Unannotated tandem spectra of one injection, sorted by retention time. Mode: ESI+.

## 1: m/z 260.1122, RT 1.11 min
260.1085 [1.00]
214.1061 [0.26]
152.0696 [0.07]
182.0803 [0.07]
224.0902 [0.07]
160.0957 [0.06]
200.0906 [0.05]
242.0995 [0.04]
154.0856 [0.04]
212.0904 [0.04]
186.0757 [0.03]
210.0746 [0.03]
180.0648 [0.03]
161.0900 [0.02]

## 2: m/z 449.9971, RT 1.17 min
265.0386 [1.00]
221.0491 [0.48]
449.9962 [0.24]
59.0598 [0.18]
264.0316 [0.08]
432.1377 [0.08]
220.0409 [0.06]
432.0904 [0.05]
188.0682 [0.04]
404.1421 [0.04]
388.1423 [0.04]
414.1222 [0.04]
386.1257 [0.03]
404.0984 [0.03]

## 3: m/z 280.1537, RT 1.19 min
280.1542 [1.00]
262.1046 [0.03]
248.0899 [0.02]
262.0701 [0.01]
263.1019 [0.01]
262.1448 [0.01]
234.1142 [0.01]
248.1121 [0.01]
234.0777 [0.01]
252.0871 [0.01]
221.0930 [0.01]
192.0660 [0.01]
244.0965 [0.01]
206.0801 [0.01]

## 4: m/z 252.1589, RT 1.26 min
252.1578 [1.00]
234.1106 [0.06]
220.0954 [0.05]
234.0739 [0.03]
208.0956 [0.02]
224.1152 [0.02]
190.0861 [0.02]
234.1474 [0.01]
206.0801 [0.01]
217.0596 [0.01]
192.0647 [0.01]
208.0579 [0.01]
193.0959 [0.01]
192.1004 [0.01]

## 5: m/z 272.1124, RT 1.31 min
272.1092 [1.00]
226.1060 [0.31]
236.0903 [0.21]
208.0956 [0.21]
178.0852 [0.17]
254.1003 [0.16]
180.1006 [0.08]
172.0957 [0.08]
224.0902 [0.07]
194.0799 [0.05]
206.0801 [0.05]
222.0743 [0.05]
218.0796 [0.04]
176.0695 [0.04]

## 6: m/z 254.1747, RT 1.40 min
254.1736 [1.00]
236.0900 [0.05]
236.0557 [0.02]
236.1247 [0.01]
222.0763 [0.01]
208.0600 [0.01]
208.0972 [0.01]
236.1649 [0.01]
226.0868 [0.01]
208.1334 [0.01]
166.0856 [0.01]

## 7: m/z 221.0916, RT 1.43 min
175.0855 [1.00]
221.0920 [0.62]
158.0590 [0.10]
204.0642 [0.05]
165.0534 [0.05]
179.1052 [0.05]
130.0641 [0.05]
203.0821 [0.04]
157.0752 [0.02]
203.1030 [0.02]
186.0531 [0.02]
161.0954 [0.02]
132.0431 [0.02]
161.0584 [0.01]

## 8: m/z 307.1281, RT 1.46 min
307.1288 [1.00]
289.1177 [0.17]
289.0828 [0.04]
261.0892 [0.02]
245.1267 [0.02]
290.1006 [0.02]
279.0971 [0.02]
261.1229 [0.02]
263.1398 [0.01]
185.1367 [0.01]
279.1333 [0.01]
245.0913 [0.01]
262.1067 [0.01]
243.0849 [0.01]

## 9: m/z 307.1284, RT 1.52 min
307.1294 [1.00]
289.1182 [0.15]
289.0823 [0.05]
261.1227 [0.04]
261.0872 [0.02]
279.0986 [0.02]
247.1082 [0.02]
279.1345 [0.02]
289.1533 [0.02]
263.1391 [0.02]
245.1282 [0.01]
185.1367 [0.01]
242.8698 [0.01]
240.8581 [0.01]

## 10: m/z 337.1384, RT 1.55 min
337.1402 [1.00]
319.1284 [0.15]
319.0922 [0.09]
291.0975 [0.05]
291.1328 [0.04]
301.1181 [0.03]
277.0798 [0.03]
309.1094 [0.02]
305.1128 [0.02]
275.1390 [0.02]
320.1128 [0.02]
247.1076 [0.02]
248.0914 [0.02]
263.1033 [0.02]

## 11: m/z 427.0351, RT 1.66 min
427.0332 [1.00]
269.1115 [0.67]
271.1271 [0.28]
299.1216 [0.12]
300.1294 [0.06]
409.1183 [0.05]
285.1068 [0.05]
244.0807 [0.04]
257.0752 [0.03]
212.0544 [0.03]
253.1171 [0.03]
241.1175 [0.03]
283.1280 [0.02]
363.1178 [0.02]

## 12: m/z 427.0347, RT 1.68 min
427.0334 [1.00]
269.1114 [0.72]
271.1273 [0.28]
299.1214 [0.12]
300.1295 [0.06]
285.1064 [0.05]
409.1198 [0.04]
244.0801 [0.04]
241.1167 [0.04]
283.1274 [0.03]
213.0864 [0.03]
239.1016 [0.03]
212.0551 [0.03]
257.0764 [0.02]

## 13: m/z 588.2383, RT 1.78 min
222.0746 [1.00]
224.0902 [0.85]
347.1425 [0.48]
238.1057 [0.47]
520.1884 [0.24]
235.1060 [0.12]
488.1592 [0.12]
210.0755 [0.09]
242.1004 [0.08]
460.1657 [0.08]
429.1493 [0.07]
261.0854 [0.07]
279.0958 [0.06]
233.0907 [0.06]

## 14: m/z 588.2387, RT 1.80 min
224.0905 [1.00]
222.0749 [0.99]
347.1429 [0.55]
238.1060 [0.48]
520.1895 [0.29]
488.1619 [0.16]
235.1070 [0.13]
242.1013 [0.11]
210.0748 [0.09]
552.2187 [0.09]
429.1483 [0.08]
261.0858 [0.07]
588.2444 [0.07]
281.1118 [0.07]

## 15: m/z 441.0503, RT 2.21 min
441.0490 [1.00]
283.1271 [0.77]
285.1427 [0.34]
313.1373 [0.13]
299.1217 [0.07]
258.0959 [0.05]
271.0911 [0.04]
314.1454 [0.04]
297.1422 [0.04]
226.0696 [0.04]
267.1325 [0.03]
223.1064 [0.03]
241.1172 [0.03]
253.1166 [0.03]

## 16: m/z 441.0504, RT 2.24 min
441.0488 [1.00]
283.1270 [0.75]
285.1425 [0.35]
313.1373 [0.13]
299.1216 [0.06]
314.1445 [0.05]
284.1306 [0.05]
271.0909 [0.05]
258.0956 [0.05]
297.1425 [0.03]
267.1319 [0.03]
226.0694 [0.03]
241.1163 [0.03]
253.1165 [0.03]

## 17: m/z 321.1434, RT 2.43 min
321.1446 [1.00]
303.1377 [0.22]
289.1165 [0.06]
303.0953 [0.03]
231.1562 [0.02]
259.1505 [0.02]
277.1595 [0.02]
275.1048 [0.02]
261.1234 [0.01]
275.1386 [0.01]
271.1061 [0.01]
293.1123 [0.01]
261.0844 [0.01]
304.1151 [0.01]

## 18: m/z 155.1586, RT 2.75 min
155.1582 [1.00]
121.0973 [0.69]
92.0598 [0.25]
91.0536 [0.15]
93.0661 [0.01]

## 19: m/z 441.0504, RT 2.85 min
441.0498 [1.00]
283.1275 [0.76]
285.1432 [0.37]
313.1379 [0.16]
299.1225 [0.07]
314.1452 [0.06]
271.0914 [0.06]
284.1311 [0.05]
258.0959 [0.05]
226.0699 [0.04]
286.1469 [0.03]
223.1066 [0.03]
297.1432 [0.03]
267.1323 [0.03]

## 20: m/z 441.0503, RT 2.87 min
441.0494 [1.00]
283.1273 [0.77]
285.1429 [0.37]
313.1379 [0.15]
284.1306 [0.11]
299.1222 [0.08]
314.1443 [0.07]
271.0911 [0.06]
286.1461 [0.05]
258.0958 [0.05]
297.1426 [0.04]
226.0697 [0.04]
241.1169 [0.03]
223.1067 [0.03]

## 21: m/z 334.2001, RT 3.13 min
334.1991 [1.00]
334.1638 [0.13]
334.2335 [0.04]
333.1814 [0.02]
333.1424 [0.01]

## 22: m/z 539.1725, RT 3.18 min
521.1757 [1.00]
479.1627 [0.47]
160.0962 [0.37]
493.1828 [0.36]
489.1432 [0.33]
142.0863 [0.30]
361.2287 [0.28]
352.1996 [0.23]
179.0483 [0.21]
334.0936 [0.21]
289.0832 [0.21]
443.1476 [0.20]
507.1590 [0.20]
219.0656 [0.19]

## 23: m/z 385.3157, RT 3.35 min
129.1020 [1.00]
357.1469 [0.62]
288.8668 [0.62]
337.7646 [0.59]
353.1424 [0.53]
321.1416 [0.48]
114.9178 [0.37]
325.0804 [0.35]
355.1540 [0.35]
180.7855 [0.33]
172.9245 [0.33]
88.9899 [0.32]
143.9906 [0.32]
134.0876 [0.32]

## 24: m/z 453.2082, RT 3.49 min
392.1617 [1.00]
394.2116 [1.00]
390.1815 [0.54]
434.1779 [0.35]
435.1707 [0.29]
393.1598 [0.29]
291.1330 [0.24]
393.2075 [0.20]
326.0970 [0.19]
264.7984 [0.18]
420.1544 [0.17]

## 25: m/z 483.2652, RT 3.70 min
483.2595 [1.00]
465.1874 [0.03]
465.1242 [0.03]
433.1519 [0.02]
451.1639 [0.02]
451.1201 [0.01]
423.1294 [0.01]
311.2398 [0.01]
439.2007 [0.01]
419.1441 [0.01]
345.1452 [0.01]
153.0533 [0.01]
479.8151 [0.01]
224.0512 [0.01]

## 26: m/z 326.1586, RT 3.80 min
326.1596 [1.00]
280.1533 [0.58]
308.1481 [0.34]
294.1314 [0.28]
248.1266 [0.27]
266.1378 [0.24]
203.1055 [0.20]
308.1119 [0.20]
294.0976 [0.19]
175.1106 [0.16]
193.1211 [0.13]
276.1211 [0.13]
266.0997 [0.11]
230.1160 [0.11]

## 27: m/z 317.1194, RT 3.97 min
317.1201 [1.00]
317.1544 [0.19]

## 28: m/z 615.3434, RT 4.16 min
615.3417 [1.00]
614.3395 [0.12]

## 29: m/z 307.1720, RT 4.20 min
185.1353 [1.00]
307.1713 [0.76]
186.1386 [0.09]
153.1093 [0.02]
275.1452 [0.01]
85.0833 [0.01]
105.0327 [0.01]

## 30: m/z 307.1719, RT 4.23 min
185.1353 [1.00]
307.1714 [0.90]
186.1387 [0.07]
198.0306 [0.02]
275.1449 [0.02]
278.1371 [0.02]
153.1091 [0.02]
105.0328 [0.01]
85.0833 [0.01]
289.1163 [0.01]
275.1040 [0.01]

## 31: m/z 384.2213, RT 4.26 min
117.0538 [1.00]
367.3113 [0.28]

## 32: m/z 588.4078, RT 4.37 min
588.4045 [1.00]
117.0544 [0.05]
293.1129 [0.05]
184.0729 [0.04]
556.1866 [0.04]
570.2366 [0.04]
158.0803 [0.03]
215.1395 [0.03]
116.0706 [0.03]
284.0878 [0.02]
571.2034 [0.02]
110.0271 [0.02]
144.0654 [0.02]
84.0439 [0.02]

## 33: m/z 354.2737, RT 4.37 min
354.2722 [1.00]
180.1008 [0.13]
322.1263 [0.11]
336.1417 [0.07]
294.1317 [0.06]
304.1177 [0.05]
276.1217 [0.05]
336.2157 [0.04]
308.1476 [0.04]
308.1839 [0.03]
280.1154 [0.03]
322.0904 [0.03]
290.1380 [0.03]
336.1787 [0.02]

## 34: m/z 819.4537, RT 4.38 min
819.4501 [1.00]
819.6427 [0.04]
819.5812 [0.03]

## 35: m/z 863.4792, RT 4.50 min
863.4756 [1.00]

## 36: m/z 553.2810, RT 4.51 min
261.0187 [1.00]
153.0537 [0.77]
509.1527 [0.72]
193.0849 [0.68]
517.1569 [0.63]
136.0740 [0.57]
217.0831 [0.55]
302.1852 [0.54]
141.0529 [0.53]
163.1109 [0.53]
241.0836 [0.51]
389.0216 [0.51]
196.0953 [0.49]
189.0897 [0.47]

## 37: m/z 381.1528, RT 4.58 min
381.1493 [1.00]
349.1396 [0.11]
331.1275 [0.05]
363.1530 [0.04]
353.1409 [0.04]
321.1382 [0.03]
363.1020 [0.03]
257.0893 [0.03]

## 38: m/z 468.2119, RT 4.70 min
468.2111 [1.00]
468.3572 [0.19]
467.3557 [0.19]

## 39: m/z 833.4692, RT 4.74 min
833.4659 [1.00]
833.5995 [0.04]
833.6632 [0.03]

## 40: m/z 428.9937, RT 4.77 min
369.1394 [1.00]
397.1366 [0.69]
411.1839 [0.59]
381.1992 [0.54]
383.1493 [0.53]
222.1095 [0.53]
401.1645 [0.52]

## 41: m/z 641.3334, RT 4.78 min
641.3382 [1.00]
86.0957 [0.05]
111.0430 [0.05]
259.0961 [0.04]
153.0532 [0.04]
538.2538 [0.03]
109.9702 [0.03]
69.0299 [0.03]
220.9314 [0.03]
83.0307 [0.03]
484.4482 [0.03]
209.0956 [0.03]
215.1043 [0.03]
623.1860 [0.03]

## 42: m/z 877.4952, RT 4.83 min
877.4904 [1.00]
877.6331 [0.05]
877.7028 [0.04]

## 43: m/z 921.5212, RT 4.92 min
921.5169 [1.00]
921.6707 [0.05]
921.7459 [0.04]

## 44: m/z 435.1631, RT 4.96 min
435.1590 [1.00]
307.2446 [0.04]
272.9629 [0.02]
391.1708 [0.02]
205.2429 [0.02]
329.9200 [0.02]
139.1297 [0.02]
357.0917 [0.02]
154.9913 [0.02]
396.6571 [0.02]
349.1852 [0.02]
73.9611 [0.02]
194.8169 [0.02]

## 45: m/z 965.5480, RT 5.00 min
965.5424 [1.00]

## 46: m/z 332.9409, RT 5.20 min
301.8980 [1.00]
301.1160 [0.10]
291.1328 [0.10]
273.1151 [0.07]
315.1245 [0.05]
287.1630 [0.05]
287.1245 [0.05]
259.1322 [0.05]
315.1597 [0.05]
273.1490 [0.05]
255.0983 [0.04]
259.1061 [0.04]
245.1124 [0.04]
227.1054 [0.04]

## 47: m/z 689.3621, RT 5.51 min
689.3604 [1.00]
176.1059 [0.45]
601.3445 [0.33]
602.3479 [0.15]
177.1096 [0.06]
206.1165 [0.06]
234.1114 [0.04]
207.1190 [0.01]
216.1002 [0.01]
603.3452 [0.01]

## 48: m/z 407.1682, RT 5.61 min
407.1644 [1.00]
375.1457 [0.03]
363.1373 [0.03]
363.1745 [0.02]
347.1556 [0.02]
389.1562 [0.02]
389.2777 [0.02]
375.1026 [0.01]
261.1097 [0.01]

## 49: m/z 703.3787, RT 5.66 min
703.3756 [1.00]
190.1214 [0.43]
248.1265 [0.31]
615.3597 [0.27]
220.1316 [0.16]
616.3630 [0.12]
191.1259 [0.06]
249.1297 [0.04]
307.1632 [0.04]
533.2821 [0.03]
221.1351 [0.03]
184.0720 [0.02]
155.0694 [0.01]

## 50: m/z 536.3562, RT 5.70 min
536.3589 [1.00]
518.3434 [0.32]
519.3466 [0.26]
474.3169 [0.04]
500.3311 [0.02]
475.3228 [0.02]
86.0014 [0.02]
220.1881 [0.02]
379.2178 [0.02]
380.3012 [0.02]
355.1019 [0.02]
509.6935 [0.02]
225.1073 [0.02]
212.7974 [0.02]

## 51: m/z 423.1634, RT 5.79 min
423.1572 [1.00]
391.1319 [0.03]
405.1484 [0.02]
363.1398 [0.02]
379.1669 [0.02]
323.0354 [0.01]
212.0276 [0.01]
297.1055 [0.01]
391.1753 [0.01]
373.2001 [0.01]
160.9243 [0.01]
81.0432 [0.01]
102.9190 [0.01]

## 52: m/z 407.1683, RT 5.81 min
407.1639 [1.00]
389.1571 [0.03]
375.1441 [0.03]
363.1747 [0.02]
389.2789 [0.02]
375.1011 [0.02]
363.1381 [0.02]

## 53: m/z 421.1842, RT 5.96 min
421.1869 [1.00]
377.1544 [0.05]
389.1221 [0.04]
389.1646 [0.03]
403.1766 [0.03]
361.1293 [0.02]
359.1442 [0.02]
145.1333 [0.02]

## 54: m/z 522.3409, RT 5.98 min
522.3317 [1.00]
521.3207 [0.04]

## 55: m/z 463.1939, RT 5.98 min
419.1656 [1.00]
445.1828 [0.83]
431.1762 [0.74]
431.1287 [0.58]
445.1402 [0.54]
407.2935 [0.41]

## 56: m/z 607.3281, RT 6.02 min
607.3204 [1.00]
184.0722 [0.03]
121.0641 [0.02]
173.0961 [0.02]
589.2462 [0.02]
559.4240 [0.02]
543.2189 [0.02]
218.9161 [0.02]
415.1414 [0.02]
77.9702 [0.02]
277.3340 [0.02]
263.9080 [0.02]
166.1222 [0.02]
596.3574 [0.02]

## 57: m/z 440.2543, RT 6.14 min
408.2275 [1.00]
189.1223 [0.07]
257.1837 [0.02]
236.1634 [0.02]
154.0860 [0.02]
190.1248 [0.02]
172.0951 [0.01]
348.1410 [0.01]
109.0639 [0.01]

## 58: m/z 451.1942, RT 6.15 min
419.1209 [1.00]
433.1849 [0.96]
407.1590 [0.89]
419.1706 [0.60]
389.1911 [0.59]

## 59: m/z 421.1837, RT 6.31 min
421.1857 [1.00]
403.1708 [0.11]
343.1505 [0.10]
389.1584 [0.10]
361.1642 [0.08]
283.1307 [0.07]
377.1536 [0.06]
389.1124 [0.06]
301.1406 [0.06]
371.1453 [0.06]
361.1259 [0.06]
315.1559 [0.05]
311.1241 [0.05]
325.1397 [0.05]

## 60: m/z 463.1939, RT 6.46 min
463.2007 [1.00]
431.1661 [0.03]
419.2001 [0.03]
403.1339 [0.02]
419.1615 [0.02]
390.2519 [0.02]
445.1810 [0.02]
455.9983 [0.02]
431.1222 [0.02]
401.1953 [0.01]
357.4002 [0.01]
253.1028 [0.01]
283.9830 [0.01]
88.9868 [0.01]

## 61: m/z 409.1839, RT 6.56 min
409.1857 [1.00]
331.1534 [0.14]
377.1564 [0.12]
391.1737 [0.11]
349.1667 [0.10]
359.1473 [0.09]
299.1271 [0.09]
317.1378 [0.09]
313.1432 [0.08]
377.1144 [0.08]
257.1152 [0.08]
349.1259 [0.07]
285.1461 [0.07]
365.1522 [0.07]

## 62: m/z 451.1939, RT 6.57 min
451.1989 [1.00]
419.1686 [0.06]
433.1825 [0.05]
391.1753 [0.04]
407.1592 [0.04]
419.1177 [0.04]
331.1476 [0.04]
373.1628 [0.03]
313.1426 [0.03]
391.1354 [0.03]
407.2021 [0.03]
355.1533 [0.03]
341.1357 [0.03]
299.1283 [0.03]

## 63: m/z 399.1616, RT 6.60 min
399.1628 [1.00]
295.1131 [0.55]
209.0770 [0.31]
213.0720 [0.29]
299.1082 [0.23]
151.0743 [0.07]
195.0619 [0.06]
207.1365 [0.06]
339.1569 [0.05]
381.1700 [0.04]
381.2053 [0.04]
353.1734 [0.04]
189.1266 [0.03]
307.1300 [0.03]

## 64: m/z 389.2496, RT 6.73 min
389.2481 [1.00]
219.0557 [0.01]
329.1698 [0.01]
371.1814 [0.01]
329.1360 [0.01]
357.0859 [0.01]
357.1311 [0.01]
311.1606 [0.01]
343.1868 [0.01]
297.1455 [0.01]
283.1316 [0.01]
345.1626 [0.01]
371.1459 [0.01]
357.1711 [0.01]

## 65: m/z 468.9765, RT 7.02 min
468.9752 [1.00]
174.0666 [0.12]
169.0123 [0.06]
175.0743 [0.05]
186.0149 [0.02]
342.0718 [0.01]
300.9702 [0.01]
326.9495 [0.01]
324.0604 [0.01]
176.0778 [0.01]
327.0487 [0.01]

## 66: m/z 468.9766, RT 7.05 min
468.9759 [1.00]
174.0668 [0.11]
169.0125 [0.05]
175.0745 [0.05]
186.0151 [0.02]
342.0718 [0.01]
300.9709 [0.01]
326.9498 [0.01]
395.1582 [0.01]
324.0615 [0.01]
193.1575 [0.01]

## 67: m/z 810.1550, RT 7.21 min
554.3290 [1.00]
555.3322 [0.52]
252.1427 [0.10]
104.1062 [0.07]
346.1835 [0.05]
682.2412 [0.04]
132.1013 [0.03]
556.3446 [0.02]
192.1217 [0.02]
496.2876 [0.02]
347.1905 [0.02]
683.2418 [0.02]
386.2114 [0.02]
557.3442 [0.01]

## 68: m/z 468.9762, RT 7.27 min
468.9749 [1.00]
174.0665 [0.11]
169.0122 [0.05]
175.0743 [0.04]
342.0714 [0.01]
326.9494 [0.01]
186.0148 [0.01]
300.9697 [0.01]
324.0609 [0.01]

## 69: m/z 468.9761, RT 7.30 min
468.9750 [1.00]
174.0665 [0.16]
169.0122 [0.07]
175.0743 [0.06]
186.0148 [0.02]
326.9498 [0.02]
300.9703 [0.01]
342.0720 [0.01]
437.0699 [0.01]
327.0476 [0.01]
324.0612 [0.01]

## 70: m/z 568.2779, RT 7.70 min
550.4059 [1.00]
326.2296 [0.43]
170.1160 [0.24]
462.3531 [0.18]
532.3924 [0.17]
308.2204 [0.14]
480.3633 [0.13]
368.1912 [0.10]
338.2697 [0.10]
444.3456 [0.09]
470.3023 [0.09]
298.2381 [0.07]
173.1713 [0.07]
296.2188 [0.06]

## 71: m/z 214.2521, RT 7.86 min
214.2518 [1.00]
214.0745 [0.02]

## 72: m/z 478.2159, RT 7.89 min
112.1113 [1.00]
350.3035 [0.49]
478.2131 [0.18]
238.2154 [0.08]
332.2932 [0.04]

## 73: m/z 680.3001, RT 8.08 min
534.3737 [1.00]
438.1097 [0.53]

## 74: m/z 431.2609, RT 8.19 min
353.1721 [1.00]
399.1794 [1.00]
371.1830 [0.91]
311.1625 [0.85]
353.2094 [0.77]
339.1569 [0.74]
161.0951 [0.72]
413.2290 [0.67]
279.1368 [0.64]
413.1906 [0.63]
321.1817 [0.62]
151.0746 [0.61]
109.1005 [0.59]
339.1951 [0.59]

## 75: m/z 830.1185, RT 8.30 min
536.3184 [1.00]
538.3312 [0.65]
466.2768 [0.13]
540.3432 [0.11]
574.2935 [0.08]
346.1838 [0.08]
386.2140 [0.05]
702.2064 [0.04]
664.2309 [0.04]
184.0721 [0.04]
373.2075 [0.03]
537.3196 [0.03]
666.2438 [0.03]
412.2297 [0.03]

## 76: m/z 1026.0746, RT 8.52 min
606.3593 [1.00]
608.3748 [0.45]
607.3629 [0.33]
609.3778 [0.16]
536.3183 [0.08]
642.3340 [0.07]
190.1062 [0.07]
734.2690 [0.07]
440.2611 [0.06]
360.1987 [0.06]
320.1677 [0.05]
374.2147 [0.04]
132.1011 [0.04]
404.2241 [0.04]

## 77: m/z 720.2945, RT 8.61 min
592.3789 [1.00]
471.3190 [0.10]
270.3089 [0.09]
522.4694 [0.07]
166.9743 [0.07]
247.2519 [0.07]
577.3069 [0.07]
306.9434 [0.06]
634.2947 [0.06]
171.8031 [0.06]
598.5812 [0.06]
370.4380 [0.06]
217.8611 [0.06]
82.0568 [0.06]

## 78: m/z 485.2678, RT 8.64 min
485.2612 [1.00]
285.2407 [0.48]
139.0151 [0.10]
199.0548 [0.08]
176.1579 [0.07]
453.5013 [0.06]
138.8272 [0.06]
184.1692 [0.06]
265.8026 [0.06]
185.7817 [0.06]
117.1488 [0.06]
130.1042 [0.05]
87.9881 [0.05]
59.0053 [0.05]

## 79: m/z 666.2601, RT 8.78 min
184.0720 [1.00]
104.1061 [0.41]
538.3431 [0.13]
304.3029 [0.06]
415.4018 [0.04]
504.3784 [0.04]
213.2353 [0.04]
453.3354 [0.04]
407.1438 [0.04]
100.1134 [0.04]
346.2674 [0.04]
152.8415 [0.04]
167.1732 [0.04]
146.1291 [0.04]

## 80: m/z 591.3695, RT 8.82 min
591.3685 [1.00]
184.0718 [0.01]
104.1062 [0.01]

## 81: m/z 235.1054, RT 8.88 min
235.1050 [1.00]
151.0382 [0.50]
111.0530 [0.19]
152.0415 [0.03]

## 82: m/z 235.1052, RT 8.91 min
235.1049 [1.00]
151.0381 [0.45]
111.0529 [0.17]
152.0414 [0.02]

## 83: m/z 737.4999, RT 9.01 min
737.4973 [1.00]
184.0729 [0.01]
104.1067 [0.01]

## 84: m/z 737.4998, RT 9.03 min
737.4978 [1.00]

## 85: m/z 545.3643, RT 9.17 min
545.3632 [1.00]
184.0723 [0.01]
503.3171 [0.01]
158.0800 [0.01]
89.0588 [0.01]

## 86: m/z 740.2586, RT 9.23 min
574.3701 [1.00]
575.3734 [0.62]
576.3813 [0.55]
577.3870 [0.21]
132.1010 [0.08]
578.3915 [0.07]
612.3474 [0.06]
400.2315 [0.06]
440.2617 [0.05]
192.1223 [0.04]
480.2923 [0.04]
190.1065 [0.04]
104.1062 [0.03]
360.2009 [0.03]

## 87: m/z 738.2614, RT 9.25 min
574.3709 [1.00]
576.3834 [0.25]
221.1825 [0.08]
326.1566 [0.06]
585.3987 [0.06]
707.4646 [0.06]
690.8400 [0.06]
223.0141 [0.06]
549.3731 [0.06]
85.1214 [0.05]
626.6293 [0.05]
622.0881 [0.05]
521.9260 [0.05]

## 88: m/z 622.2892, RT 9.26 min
524.3104 [1.00]
622.2921 [0.22]
506.2991 [0.09]
518.3779 [0.05]
432.2632 [0.04]
156.1008 [0.04]
604.2761 [0.04]
196.1346 [0.02]
181.9526 [0.02]
578.4026 [0.02]

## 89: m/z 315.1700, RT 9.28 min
315.1693 [1.00]
170.0847 [0.95]
154.1076 [0.53]
171.0882 [0.06]
186.1638 [0.04]
155.1112 [0.04]
114.9605 [0.03]
153.1015 [0.03]
181.0857 [0.02]
116.9731 [0.02]
115.9669 [0.02]
283.1132 [0.02]

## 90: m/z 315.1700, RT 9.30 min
315.1691 [1.00]
170.0847 [0.63]
154.1077 [0.35]
186.1639 [0.03]
171.0882 [0.02]
114.9606 [0.02]
153.1014 [0.02]
181.0858 [0.02]
283.1120 [0.02]
116.9731 [0.01]
155.1115 [0.01]
115.9668 [0.01]
251.0570 [0.01]

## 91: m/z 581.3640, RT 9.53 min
184.0720 [1.00]
581.3651 [0.87]
185.0757 [0.21]
86.0952 [0.03]
121.0997 [0.02]
109.0999 [0.02]
305.1562 [0.02]
133.0997 [0.02]
109.0638 [0.02]
189.1263 [0.02]
137.0947 [0.02]
111.0788 [0.02]
159.1159 [0.02]
95.0844 [0.02]

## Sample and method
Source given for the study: environmental samples
Mass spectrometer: LTQ Orbitrap Elite
Study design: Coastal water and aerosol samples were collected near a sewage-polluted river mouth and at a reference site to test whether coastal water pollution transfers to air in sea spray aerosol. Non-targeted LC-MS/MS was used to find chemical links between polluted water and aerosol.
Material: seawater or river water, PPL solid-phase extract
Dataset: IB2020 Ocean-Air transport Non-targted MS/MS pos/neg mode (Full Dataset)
